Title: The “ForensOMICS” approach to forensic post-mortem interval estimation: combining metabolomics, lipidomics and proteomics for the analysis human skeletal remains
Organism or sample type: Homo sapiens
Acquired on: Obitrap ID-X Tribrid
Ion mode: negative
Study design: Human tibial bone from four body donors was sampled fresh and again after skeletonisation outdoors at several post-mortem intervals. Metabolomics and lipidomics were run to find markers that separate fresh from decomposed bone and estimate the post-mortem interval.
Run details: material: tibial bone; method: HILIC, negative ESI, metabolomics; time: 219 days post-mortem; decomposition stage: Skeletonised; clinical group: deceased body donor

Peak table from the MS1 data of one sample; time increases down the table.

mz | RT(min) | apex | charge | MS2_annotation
737.541 | 4.90 | 2.7e5 | 1 |
1101.636 | 4.90 | 2.0e5 | 1 |
439.414 | 4.92 | 3.1e5 | 1 |
877.533 | 4.92 | 1.9e5 | 1 |
763.556 | 4.93 | 6.3e5 | 1 |
753.527 | 4.93 | 3.9e5 | 1 |
637.430 | 4.93 | 1.9e5 | 1 |
1089.663 | 4.97 | 1.9e5 | 1 |
1103.696 | 4.97 | 1.7e5 | 1 |
1068.655 | 4.98 | 4.4e5 | 1 |
1093.667 | 4.98 | 3.7e5 | 1 |
1077.680 | 4.98 | 2.9e5 | 1 |
824.562 | 4.98 | 2.7e5 | 1 |
653.508 | 4.99 | 5.8e5 | 1 | C37H69N2O7-
719.484 | 5.03 | 2.1e5 | 1 | PG 32:1, C38H73O10P [M-H]-
1067.652 | 5.04 | 7.0e5 | - |
707.484 | 5.08 | 2.6e5 | 1 |
865.533 | 5.13 | 3.1e5 | 1 |
751.556 | 5.14 | 1.2e6 | 1 |
819.543 | 5.14 | 2.2e5 | 1 |
777.572 | 5.15 | 3.1e6 | 1 |
767.543 | 5.15 | 1.6e6 | 1 |
891.548 | 5.15 | 7.5e5 | 1 |
741.528 | 5.15 | 6.6e5 | 1 |
794.562 | 5.15 | 5.7e5 | 1 |
845.558 | 5.15 | 5.5e5 | 1 |
744.526 | 5.15 | 2.6e5 | 1 |
1115.652 | 5.15 | 2.2e5 | 1 |
816.582 | 5.16 | 2.3e5 | 1 |
465.429 | 5.18 | 4.2e5 | 1 |
877.212 | 5.19 | 1.1e6 | 1 |
894.202 | 5.19 | 3.7e5 | 1 |
867.183 | 5.19 | 2.4e5 | 1 |
1049.719 | 5.23 | 4.7e5 | 1 |
566.476 | 5.23 | 3.4e5 | 1 | C34H64NO5-
1039.690 | 5.23 | 3.0e5 | 1 |
491.445 | 5.27 | 6.7e5 | 1 |
1024.706 | 5.27 | 1.9e5 | - |
1023.703 | 5.29 | 3.5e5 | - |
1013.674 | 5.29 | 2.5e5 | - |
1077.661 | 5.29 | 2.4e5 | 1 |
1081.668 | 5.30 | 4.1e5 | 1 |
719.532 | 5.30 | 3.8e5 | 1 | SM 32:1;O2, C37H75N2O6P [M+HCOO]-
1091.695 | 5.30 | 1.9e5 | 1 |
803.587 | 5.34 | 2.9e5 | - |
621.434 | 5.36 | 3.7e5 | 1 |
804.587 | 5.37 | 1.9e5 | - |
611.397 | 5.39 | 3.9e5 | 1 |
755.543 | 5.39 | 9.6e5 | 1 |
765.572 | 5.40 | 2.1e6 | 1 |
808.577 | 5.40 | 9.3e5 | - |
879.548 | 5.40 | 4.6e5 | 1 |
833.559 | 5.40 | 3.3e5 | 1 |
905.564 | 5.41 | 1.1e6 | 1 |
745.581 | 5.41 | 1.8e5 | 1 |
830.598 | 5.42 | 3.9e5 | 1 |
791.587 | 5.43 | 5.2e6 | 1 |
781.559 | 5.43 | 2.6e6 | 1 |
859.574 | 5.43 | 7.9e5 | 1 |
809.581 | 5.43 | 4.7e5 | - |
745.546 | 5.43 | 1.7e5 | 1 | C40H78N2O8P-
561.453 | 5.49 | 4.0e5 | 1 |
749.542 | 5.49 | 2.4e5 | 1 |
628.495 | 5.49 | 1.8e5 | 1 |
446.374 | 5.49 | 1.7e5 | 1 |
519.403 | 5.55 | 1.8e5 | 1 |
817.603 | 5.58 | 4.7e5 | 1 |
639.529 | 5.58 | 3.0e5 | 1 |
807.574 | 5.58 | 2.8e5 | - |
721.500 | 5.62 | 2.1e5 | 1 |
558.427 | 5.65 | 4.1e5 | 1 |
568.456 | 5.66 | 5.8e5 | 1 | C33H62NO6-
585.446 | 5.66 | 2.6e5 | 1 |
660.458 | 5.68 | 5.1e5 | 1 |
753.526 | 5.68 | 2.1e5 | 1 |
578.453 | 5.69 | 2.4e5 | 1 |
588.482 | 5.72 | 3.9e5 | - | C33H66NO7-
686.474 | 5.72 | 3.5e5 | 1 |
572.430 | 5.80 | 2.4e6 | 1 |
909.575 | 5.81 | 2.8e5 | 1 |
835.530 | 5.85 | 2.4e5 | 1 | PI 34:1, C43H81O13P [M-H]-
733.547 | 5.88 | 4.7e5 | 1 | SM 33:1;O2, C38H77N2O6P [M+HCOO]-
575.469 | 5.89 | 2.0e5 | 1 |
1081.668 | 5.91 | 2.7e5 | 1 |
643.440 | 5.92 | 1.7e5 | 1 |
795.574 | 5.98 | 2.0e5 | 1 |
805.604 | 5.99 | 3.4e5 | 1 |
674.474 | 5.99 | 2.6e5 | 1 | PE 31:1, C36H70NO8P [M-H]-
582.471 | 6.02 | 1.9e5 | 1 | C34H64NO6-
791.587 | 6.07 | 7.2e5 | 1 |
781.559 | 6.07 | 4.4e5 | 1 |
905.564 | 6.07 | 1.6e5 | 1 |
763.559 | 6.08 | 4.5e5 | 1 |
765.570 | 6.09 | 2.1e5 | 1 |
747.515 | 6.10 | 6.7e5 | 1 | PG 34:1, C40H77O10P [M-H]-
773.531 | 6.10 | 4.7e5 | 1 |
1121.698 | 6.10 | 1.7e5 | 1 |
467.445 | 6.13 | 1.6e6 | 1 |
849.546 | 6.13 | 1.8e5 | 1 | PI 35:1, C44H83O13P [M-H]-
951.230 | 6.14 | 1.3e6 | 1 |
968.220 | 6.14 | 3.1e5 | 1 |
1095.683 | 6.14 | 2.6e5 | 1 |
941.201 | 6.14 | 2.5e5 | 1 |
540.461 | 6.22 | 1.8e5 | 1 |
873.590 | 6.27 | 6.8e5 | 1 |
662.474 | 6.27 | 3.3e5 | 1 | PE 30:0, C35H70NO8P [M-H]-
805.603 | 6.28 | 4.1e6 | 1 |
795.574 | 6.28 | 2.1e6 | 1 |
919.580 | 6.28 | 8.1e5 | 1 |
822.593 | 6.28 | 5.4e5 | 1 |
844.613 | 6.28 | 3.0e5 | 1 |
570.471 | 6.28 | 2.4e5 | 1 |
752.529 | 6.31 | 1.7e5 | 1 |
772.555 | 6.32 | 1.3e6 | 1 | C42H78NO11-
779.587 | 6.32 | 5.9e5 | 1 |
769.558 | 6.33 | 2.9e5 | 1 |
762.526 | 6.33 | 2.6e5 | 1 |
840.541 | 6.33 | 2.2e5 | 1 |
459.346 | 6.34 | 3.0e5 | 1 | C29H47O4-
923.591 | 6.35 | 9.6e5 | 1 |
991.577 | 6.36 | 1.9e5 | 1 |
493.460 | 6.38 | 9.2e5 | 1 | C32H61O3-
635.450 | 6.38 | 2.1e5 | 1 |
837.547 | 6.39 | 2.2e5 | 1 | PI 34:0, C43H83O13P [M-H]-
586.503 | 6.43 | 2.7e5 | 1 | C34H68NO6-
747.563 | 6.44 | 4.6e6 | 1 |
1173.756 | 6.44 | 9.1e5 | 1 |
815.550 | 6.44 | 6.8e5 | 1 |
883.537 | 6.47 | 2.6e5 | - |
519.476 | 6.49 | 2.1e5 | - | C34H63O3-
819.618 | 6.52 | 9.1e6 | 1 |
809.590 | 6.52 | 3.7e6 | 1 |
933.595 | 6.52 | 1.1e6 | 1 |
887.605 | 6.52 | 1.1e6 | 1 |
836.608 | 6.52 | 9.1e5 | 1 |
1175.769 | 6.52 | 6.0e5 | 1 |
858.629 | 6.52 | 4.9e5 | 1 |
773.611 | 6.52 | 2.9e5 | 1 |
793.603 | 6.55 | 8.7e5 | 1 |
623.534 | 6.57 | 4.3e5 | 1 |
783.574 | 6.58 | 4.0e5 | 1 |
845.633 | 6.65 | 2.3e5 | 1 |
688.490 | 6.70 | 8.6e5 | 1 |
660.530 | 6.73 | 2.7e5 | 1 |
696.506 | 6.73 | 2.3e5 | 1 |
715.508 | 6.74 | 2.8e5 | - |
571.467 | 6.76 | 3.9e5 | 1 |
554.477 | 6.77 | 1.1e6 | 1 | C33H64NO5-
705.553 | 6.77 | 9.6e5 | 1 |
714.504 | 6.77 | 7.2e5 | - | PE 34:2, C39H74NO8P [M-H]-
544.448 | 6.77 | 5.7e5 | 1 |
596.487 | 6.77 | 3.3e5 | - |
668.454 | 6.77 | 2.1e5 | 1 |
586.458 | 6.77 | 1.9e5 | 1 |
590.490 | 6.79 | 3.5e5 | 1 |
600.518 | 6.80 | 6.1e5 | 1 |
584.487 | 6.81 | 2.8e5 | 1 | C34H66NO6-
606.484 | 6.81 | 2.4e5 | 1 |
574.458 | 6.81 | 2.0e5 | 1 |
749.578 | 6.82 | 5.8e5 | 1 | SM 34:0;O2, C39H81N2O6P [M+HCOO]-
616.513 | 6.82 | 4.1e5 | 1 |
744.560 | 6.82 | 2.7e5 | 1 | C41H78NO10-
937.606 | 6.86 | 1.0e6 | 1 |
1005.593 | 6.86 | 2.1e5 | 1 |
580.492 | 6.88 | 4.7e5 | 1 | C35H66NO5-
570.463 | 6.88 | 2.6e5 | - |
597.483 | 6.88 | 1.7e5 | 1 |
623.534 | 6.90 | 5.3e5 | 1 |
918.667 | 6.90 | 3.0e5 | 1 |
607.539 | 6.90 | 1.7e5 | 1 |
962.692 | 6.93 | 1.9e5 | 1 |
1026.249 | 6.95 | 1.1e6 | 1 |
1025.248 | 6.95 | 1.0e6 | - |
1017.218 | 6.95 | 2.9e5 | 1 |
1015.220 | 6.95 | 2.6e5 | 1 |
1043.239 | 6.95 | 2.4e5 | 1 |
1042.238 | 6.95 | 2.2e5 | - |
649.550 | 6.96 | 2.0e5 | - |
761.578 | 6.97 | 4.1e5 | 1 | SM 35:1;O2, C40H81N2O6P [M+HCOO]-
618.471 | 6.97 | 2.5e5 | 1 | C37H64NO6-
702.505 | 7.02 | 3.3e5 | 1 |
851.562 | 7.03 | 1.1e6 | 1 |
600.474 | 7.08 | 2.2e5 | 1 |
674.545 | 7.08 | 2.1e5 | 1 |
612.518 | 7.08 | 2.0e5 | 1 |
610.502 | 7.09 | 3.4e5 | 1 |
450.313 | 7.11 | 7.6e5 | - |
633.555 | 7.11 | 4.3e5 | 1 |
641.374 | 7.11 | 2.9e5 | - |
643.549 | 7.11 | 2.0e5 | 1 |
494.359 | 7.11 | 1.7e5 | - |
491.357 | 7.12 | 7.2e6 | 1 |
556.492 | 7.12 | 2.3e5 | 1 |
658.397 | 7.13 | 6.2e5 | 1 |
632.498 | 7.13 | 4.7e5 | 1 |
569.334 | 7.13 | 1.9e5 | 1 |
616.350 | 7.14 | 3.1e5 | 1 |
493.358 | 7.17 | 6.2e5 | - |
600.518 | 7.17 | 2.7e5 | 1 | C35H70NO6-
659.448 | 7.20 | 2.3e5 | 1 |
